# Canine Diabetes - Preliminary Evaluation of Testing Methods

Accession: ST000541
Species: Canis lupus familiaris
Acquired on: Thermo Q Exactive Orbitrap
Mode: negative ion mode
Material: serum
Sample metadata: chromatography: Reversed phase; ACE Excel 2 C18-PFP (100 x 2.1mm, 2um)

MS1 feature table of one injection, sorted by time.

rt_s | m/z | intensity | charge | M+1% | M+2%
443 | 324.0723 | 1.5e5 | 1 | 19 | -
443 | 302.9491 | 1.3e5 | - | - | -
443 | 308.9661 | 9.1e4 | - | - | -
443 | 277.0021 | 1.1e5 | 1 | 13 | -
443 | 368.9716 | 8.9e4 | - | - | -
444 | 212.0022 | 2.0e5 | - | - | -
444 | 211.0612 | 2.6e5 | 1 | 13 | -
445 | 365.1352 | 2.0e5 | 1 | 19 | -
445 | 306.0052 | 1.5e5 | 1 | 17 | -
445 | 274.1448 | 7.6e4 | 1 | 18 | -
446 | 164.8361 | 2.3e5 | - | - | -
446 | 230.9967 | 2.1e5 | 1 | 11 | -
446 | 164.9474 | 1.3e5 | - | - | -
446 | 190.0544 | 1.3e5 | - | - | -
446 | 291.0180 | 8.2e4 | - | - | -
446 | 241.0845 | 1.9e5 | 1 | 8 | -
446 | 251.1035 | 1.0e5 | 1 | 18 | -
446 | 176.0644 | 7.8e4 | - | - | -
446 | 131.0713 | 6.5e5 | 1 | 7 | -
446 | 197.0430 | 5.9e5 | 1 | 7 | -
446 | 259.0134 | 2.0e5 | 1 | 11 | -
446 | 246.0770 | 1.8e5 | 1 | 18 | -
446 | 202.0873 | 1.8e5 | - | - | -
446 | 332.1502 | 1.4e5 | 1 | 23 | -
446 | 187.0143 | 1.3e5 | - | - | -
447 | 110.0247 | 1.2e5 | - | - | -
447 | 186.0772 | 8.9e4 | - | - | -
448 | 151.0400 | 3.4e5 | - | - | -
448 | 229.1557 | 7.8e4 | - | - | -
448 | 208.0617 | 7.4e4 | - | - | -
448 | 221.0930 | 1.1e5 | - | - | -
448 | 172.0981 | 8.4e4 | - | - | -
449 | 247.0281 | 2.8e5 | 1 | 14 | -
449 | 204.0301 | 2.8e5 | 1 | 12 | -
449 | 239.0094 | 2.0e5 | - | - | -
449 | 311.0085 | 2.0e5 | 1 | 15 | 7
449 | 317.0255 | 1.2e5 | 1 | 13 | -
449 | 299.0708 | 1.0e5 | - | - | -
449 | 230.1032 | 9.0e4 | - | - | -
449 | 135.0450 | 7.5e4 | - | - | -
449 | 264.9845 | 1.1e5 | - | - | -
449 | 202.1085 | 3.4e5 | 1 | 12 | -
449 | 167.0384 | 9.2e4 | - | - | -
449 | 214.0546 | 9.2e4 | 1 | 20 | -
450 | 92.0250 | 1.5e5 | - | - | -
450 | 310.9312 | 8.6e4 | - | - | -
451 | 304.9140 | 1.2e5 | - | - | -
451 | 295.0910 | 1.5e5 | 1 | 13 | -
451 | 284.0538 | 1.1e5 | - | - | -
451 | 174.0924 | 9.5e4 | 1 | 14 | -
452 | 216.0665 | 5.3e5 | 1 | 12 | -
452 | 172.0769 | 2.9e5 | 1 | 16 | -
452 | 262.0719 | 2.4e5 | 1 | 18 | -
452 | 411.1268 | 1.6e5 | 1 | 19 | -
452 | 248.9603 | 1.3e5 | - | - | -
452 | 208.0615 | 4.1e5 | 1 | 13 | -
452 | 230.9968 | 5.4e5 | 1 | 8 | 4
452 | 242.9433 | 4.5e5 | 1 | 6 | -
452 | 145.0508 | 2.0e5 | 1 | 8 | -
452 | 275.1153 | 1.2e5 | 1 | 15 | -
452 | 423.0868 | 7.4e4 | 1 | 23 | -
453 | 146.9386 | 3.0e5 | - | - | -
453 | 302.9615 | 1.1e5 | - | - | -
453 | 166.9243 | 1.8e5 | - | - | -
453 | 158.9786 | 1.6e5 | - | - | -
453 | 261.0073 | 3.2e5 | 1 | 11 | 5
453 | 178.9490 | 9.3e4 | - | - | -
453 | 245.9899 | 6.3e5 | - | - | -
453 | 164.9272 | 5.3e5 | - | - | -
453 | 294.1460 | 8.0e4 | - | - | -
454 | 180.9733 | 4.1e5 | - | - | -
454 | 297.9130 | 1.4e5 | - | - | -
454 | 299.9094 | 9.2e4 | - | - | -
454 | 157.0506 | 3.6e5 | 1 | 7 | -
454 | 172.0405 | 2.4e5 | - | - | -
454 | 172.0980 | 1.4e5 | - | - | -
454 | 241.0357 | 1.1e5 | - | - | -
454 | 170.8709 | 1.0e5 | - | - | -
454 | 180.8997 | 8.5e4 | - | - | -
454 | 169.0507 | 8.3e4 | - | - | -
454 | 242.0429 | 7.8e4 | - | - | -
454 | 175.9594 | 1.4e5 | - | - | -
454 | 173.0484 | 7.7e4 | - | - | -
455 | 144.0455 | 4.0e5 | - | - | -
455 | 290.0646 | 1.0e5 | 1 | 15 | -
455 | 190.9284 | 4.4e5 | - | - | -
455 | 362.0916 | 1.2e5 | 1 | 16 | -
456 | 245.0123 | 1.2e5 | - | - | -
456 | 131.0714 | 5.0e5 | 1 | 7 | -
456 | 295.0911 | 3.6e5 | 1 | 12 | -
456 | 285.0620 | 9.8e4 | - | - | -
456 | 401.0276 | 7.9e4 | - | - | -
456 | 248.0961 | 4.6e5 | - | - | -
456 | 106.0409 | 3.6e5 | 1 | 8 | -
456 | 188.0930 | 3.5e5 | 1 | 11 | -
456 | 245.1029 | 3.0e5 | - | - | -
456 | 251.0671 | 8.2e4 | - | - | -
456 | 95.0247 | 8.2e4 | - | - | -
456 | 311.0743 | 4.2e5 | - | - | -
456 | 170.0823 | 4.2e5 | 1 | 9 | -
456 | 220.9395 | 3.9e5 | 1 | 7 | -
456 | 141.0306 | 3.3e5 | - | - | -
456 | 113.0355 | 3.0e5 | - | - | -
456 | 125.0357 | 2.7e5 | - | - | -
456 | 152.0466 | 2.6e5 | - | - | -
456 | 122.0361 | 2.6e5 | - | - | -
456 | 109.0407 | 2.4e5 | - | - | -
456 | 136.0517 | 1.6e5 | - | - | -
456 | 116.0353 | 1.5e5 | - | - | -
456 | 140.0466 | 1.3e5 | - | - | -
456 | 161.0458 | 1.2e5 | - | - | -
456 | 127.0514 | 1.2e5 | - | - | -
456 | 256.0287 | 1.2e5 | - | - | -
456 | 164.0465 | 1.1e5 | - | - | -
456 | 74.0238 | 1.0e5 | - | - | -
456 | 179.0566 | 9.8e4 | - | - | -
456 | 97.0404 | 9.8e4 | - | - | -
456 | 148.0516 | 9.8e4 | - | - | -
456 | 180.0417 | 9.5e4 | - | - | -
456 | 134.0361 | 9.2e4 | - | - | -
456 | 155.0462 | 8.7e4 | - | - | -
456 | 210.0770 | 8.7e4 | - | - | -
456 | 183.1140 | 8.5e4 | - | - | -
456 | 431.1931 | 8.1e4 | - | - | -
456 | 107.0361 | 8.0e4 | - | - | -
457 | 145.0507 | 2.5e5 | - | - | -
457 | 175.0607 | 1.9e5 | - | - | -
457 | 242.0781 | 1.2e5 | - | - | -
457 | 291.0541 | 9.3e4 | - | - | -
457 | 249.0074 | 3.3e5 | - | - | -
457 | 494.1436 | 2.5e5 | 1 | 27 | -
457 | 413.2104 | 2.3e5 | 1 | 35 | -
457 | 247.0395 | 2.2e5 | - | - | -
457 | 259.1085 | 1.5e5 | - | - | -
457 | 293.1141 | 1.5e5 | - | - | -
457 | 82.9714 | 1.2e5 | - | - | -
457 | 124.0517 | 9.7e4 | - | - | -
457 | 658.2455 | 9.3e4 | 1 | 43 | -
457 | 264.0607 | 8.8e4 | - | - | -
457 | 435.1926 | 8.7e4 | - | - | -
457 | 215.0923 | 7.3e4 | - | - | -
457 | 116.0503 | 5.7e5 | - | - | -
457 | 243.9918 | 4.2e5 | 1 | 8 | -
457 | 252.1067 | 1.8e5 | - | - | -
457 | 301.0596 | 1.6e5 | - | - | -
457 | 652.2287 | 1.3e5 | 1 | 49 | -
457 | 225.0634 | 1.1e5 | - | - | -
457 | 94.9805 | 1.1e5 | - | - | -
457 | 336.0594 | 9.8e4 | - | - | -
457 | 118.9987 | 9.6e4 | - | - | -
457 | 168.0669 | 8.2e4 | - | - | -
457 | 717.1972 | 7.7e4 | - | - | -
457 | 165.0192 | 5.5e5 | - | - | -
457 | 251.0182 | 4.5e5 | 2 | 27 | -
457 | 205.0956 | 1.7e5 | - | - | -
457 | 665.1822 | 1.7e5 | 1 | 49 | 23
457 | 74.0238 | 1.4e5 | - | - | -
457 | 159.0930 | 1.3e5 | - | - | -
457 | 293.1511 | 1.2e5 | - | - | -
457 | 142.0662 | 1.2e5 | - | - | -
457 | 278.1057 | 1.2e5 | - | - | -
457 | 237.0431 | 9.9e4 | - | - | -
457 | 507.0980 | 9.5e4 | - | - | -
457 | 649.2094 | 3.8e5 | 1 | 43 | -
457 | 497.1414 | 3.2e5 | 1 | 32 | -
457 | 201.0671 | 2.8e5 | - | - | -
457 | 132.9951 | 2.8e5 | - | - | -
457 | 655.2251 | 2.0e5 | 1 | 43 | -
457 | 219.0778 | 1.9e5 | 1 | 24 | -
457 | 875.2823 | 1.0e5 | - | - | -
457 | 210.9719 | 9.2e4 | - | - | -
457 | 500.1601 | 9.2e4 | 1 | 44 | -
457 | 188.9868 | 8.5e4 | - | - | -
457 | 130.0661 | 7.9e4 | - | - | -
457 | 201.0772 | 7.7e4 | - | - | -
458 | 133.0143 | 4.9e5 | 1 | 6 | -
458 | 279.0987 | 2.1e5 | 1 | 18 | -
458 | 348.1302 | 1.6e5 | - | - | -
458 | 217.0619 | 1.2e5 | - | - | -
458 | 261.0868 | 1.0e5 | - | - | -
458 | 323.0415 | 8.7e4 | - | - | -
458 | 269.0239 | 1.1e5 | - | - | -
458 | 126.0309 | 8.4e4 | - | - | -
458 | 233.0123 | 1.8e5 | - | - | -
458 | 181.0000 | 1.6e5 | - | - | -
458 | 261.0411 | 6.0e5 | 1 | 13 | 37
458 | 216.9811 | 3.4e5 | - | - | -
458 | 284.1249 | 2.0e5 | - | - | -
458 | 347.1103 | 1.0e5 | - | - | -
458 | 117.0193 | 9.7e4 | - | - | -
458 | 319.5477 | 8.2e4 | 2 | 38 | -
459 | 339.0573 | 3.2e5 | 1 | 17 | -
459 | 136.0402 | 2.6e5 | - | - | -
459 | 175.0249 | 2.0e5 | - | - | -
459 | 187.0613 | 1.5e5 | - | - | -
459 | 113.0243 | 1.4e5 | - | - | -
459 | 259.1189 | 8.2e4 | - | - | -
459 | 231.0877 | 8.0e4 | - | - | -
459 | 377.0301 | 7.7e4 | - | - | -
459 | 380.0598 | 1.5e5 | 1 | 17 | -
